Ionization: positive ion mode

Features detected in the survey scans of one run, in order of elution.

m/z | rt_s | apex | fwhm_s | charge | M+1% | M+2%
755.945 | 221 | 1.2e4 | 2 | 2 | 76 | -
737.065 | 221 | 9.5e3 | 2 | 1 | 42 | -
884.280 | 221 | 7.7e3 | 2 | - | - | -
743.727 | 221 | 6.9e3 | 3 | - | - | -
737.564 | 221 | 2.1e4 | 3 | - | - | -
737.907 | 221 | 9.5e3 | 2 | - | - | -
885.276 | 221 | 8.4e3 | 2 | - | - | -
547.784 | 222 | 1.4e4 | 2 | 2 | 54 | -
524.654 | 222 | 3.5e4 | 2 | 3 | 66 | -
777.962 | 222 | 1.2e4 | 2 | 2 | 73 | -
523.003 | 222 | 4.2e4 | 2 | 3 | 74 | -
775.482 | 222 | 2.6e4 | 2 | 2 | 79 | -
517.326 | 222 | 1.2e4 | 2 | 3 | 89 | -
518.977 | 222 | 6.7e3 | 2 | 3 | 89 | -
537.679 | 223 | 5.2e4 | 2 | 3 | 80 | -
539.331 | 223 | 4.0e4 | 2 | 3 | 76 | -
797.498 | 223 | 2.5e4 | 2 | 2 | 79 | -
532.001 | 223 | 1.4e4 | 2 | 3 | 75 | -
799.971 | 223 | 1.2e4 | 2 | 2 | 77 | -
595.349 | 223 | 1.1e4 | 2 | 1 | 33 | -
272.933 | 224 | 1.0e4 | 22 | - | - | -
533.652 | 224 | 6.7e3 | 2 | 3 | 93 | -
820.007 | 224 | 1.6e4 | 2 | - | - | -
552.353 | 224 | 5.4e4 | 2 | 3 | 80 | -
819.510 | 224 | 2.3e4 | 2 | 2 | 85 | -
546.676 | 224 | 1.4e4 | 2 | - | - | -
548.331 | 224 | 7.6e3 | 2 | 3 | 71 | -
554.005 | 225 | 4.0e4 | 2 | 3 | 76 | -
337.225 | 225 | 1.5e4 | 2 | 1 | 22 | -
255.945 | 225 | 1.3e4 | 10 | - | - | -
821.984 | 225 | 1.0e4 | 2 | - | - | -
142.976 | 225 | 3.9e4 | 101 | - | - | -
891.240 | 225 | 8.7e3 | 3 | - | - | -
742.536 | 225 | 8.1e3 | 2 | 3 | 112 | -
567.028 | 225 | 5.5e4 | 2 | 3 | 84 | -
568.679 | 225 | 4.0e4 | 2 | 3 | 89 | -
841.523 | 225 | 2.2e4 | 2 | 2 | 75 | -
326.086 | 225 | 1.6e4 | 2 | 1 | 21 | 33
561.351 | 225 | 1.3e4 | 2 | 3 | 88 | -
844.000 | 225 | 1.1e4 | 2 | 2 | 74 | -
